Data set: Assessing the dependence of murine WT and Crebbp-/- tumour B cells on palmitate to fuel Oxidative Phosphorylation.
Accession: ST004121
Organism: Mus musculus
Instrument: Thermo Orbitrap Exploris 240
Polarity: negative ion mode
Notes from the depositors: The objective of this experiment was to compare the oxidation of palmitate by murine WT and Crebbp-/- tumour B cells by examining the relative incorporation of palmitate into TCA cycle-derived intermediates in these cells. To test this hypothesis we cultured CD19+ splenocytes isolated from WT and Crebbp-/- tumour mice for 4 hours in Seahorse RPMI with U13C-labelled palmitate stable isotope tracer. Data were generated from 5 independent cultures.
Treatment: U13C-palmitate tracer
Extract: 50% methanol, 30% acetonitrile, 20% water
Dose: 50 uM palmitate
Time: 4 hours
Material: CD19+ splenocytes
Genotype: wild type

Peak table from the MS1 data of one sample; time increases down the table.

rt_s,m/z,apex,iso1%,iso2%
128,491.991,5.0e4,-,-
128,283.192,4.7e4,-,-
128,239.023,4.1e4,-,-
128,90.042,3.8e4,-,-
129,172.958,1.7e5,-,-
129,71.014,1.6e5,-,-
129,75.017,1.0e5,-,-
130,260.929,3.3e4,-,-
132,165.058,1.4e5,19,-
132,144.975,3.3e4,-,-
133,75.000,1.1e5,-,-
133,298.914,6.8e4,-,-
133,75.012,5.5e4,-,-
133,432.024,3.5e4,-,-
134,336.898,4.4e4,-,-
135,100.946,3.9e5,-,-
135,103.999,2.8e5,-,-
135,220.936,9.8e4,-,-
135,470.009,7.0e4,-,-
135,257.925,3.5e4,-,-
136,94.066,3.7e5,-,-
136,185.155,1.7e5,-,-
136,82.043,3.3e4,-,-
137,80.965,5.8e5,-,-
137,106.041,8.4e4,-,-
137,235.170,4.1e4,-,-
137,320.896,3.4e4,-,-
138,71.014,1.4e5,-,-
139,125.061,3.4e4,-,-
139,81.045,1.0e5,-,-
139,410.042,8.6e4,-,-
139,344.978,4.4e4,-,-
139,603.119,3.5e4,-,-
140,136.096,3.7e5,-,-
140,108.996,2.5e5,-,-
140,135.971,1.7e5,-,-
140,153.072,3.7e4,-,-
140,226.931,3.2e4,-,-
141,171.103,2.4e5,-,-
141,165.021,1.4e5,-,-
141,165.058,1.4e5,-,-
141,297.280,8.0e4,-,-
141,283.228,4.7e4,-,-
141,224.028,4.6e4,-,-
142,89.043,4.6e5,-,-
142,199.170,2.7e5,-,-
142,75.011,1.2e5,-,-
142,203.155,7.8e4,-,-
143,281.249,7.2e5,18,-
143,213.186,2.2e5,-,-
143,143.108,1.7e5,-,-
143,169.123,1.3e5,-,-
143,270.252,1.1e5,-,-
143,444.199,6.8e4,-,-
143,239.202,6.0e4,-,-
143,199.007,4.8e4,-,-
143,167.108,3.4e4,-,-
144,255.197,6.7e4,-,-
144,267.233,6.0e4,-,-
144,279.233,5.7e4,-,-
144,211.134,4.0e4,-,-
144,136.090,3.8e4,-,-
144,253.145,3.8e4,-,-
145,205.160,3.6e5,-,-
145,175.002,1.5e5,-,-
145,197.155,1.5e5,18,-
145,108.082,1.1e5,-,-
145,299.202,9.4e4,-,-
145,227.165,8.9e4,-,-
145,211.170,6.7e4,-,-
145,191.119,6.3e4,-,-
145,159.007,6.3e4,-,-
145,222.041,5.8e4,-,-
145,116.035,3.6e4,-,-
145,200.174,3.2e4,-,-
146,135.971,5.8e5,-,-
146,241.217,5.0e5,17,-
146,269.249,4.7e5,-,-
146,129.092,2.6e5,-,-
146,199.134,1.4e5,-,-
146,165.021,1.4e5,-,-
146,183.139,1.1e5,-,-
146,225.186,1.1e5,-,-
146,301.217,8.0e4,-,-
146,82.042,5.5e4,-,-
146,214.189,4.2e4,-,-
146,251.140,3.5e4,-,-
147,94.066,5.8e5,7,-
147,227.202,3.0e5,21,-
147,171.139,2.5e5,-,-
147,137.024,7.9e4,-,-
147,317.139,6.6e4,-,-
147,172.106,4.8e4,-,-
147,213.015,4.5e4,-,-
147,197.118,4.1e4,-,-
147,135.096,3.4e4,-,-
148,141.092,2.0e5,-,-
148,293.176,1.4e5,23,-
148,213.150,1.3e5,-,-
148,258.921,1.1e5,-,-
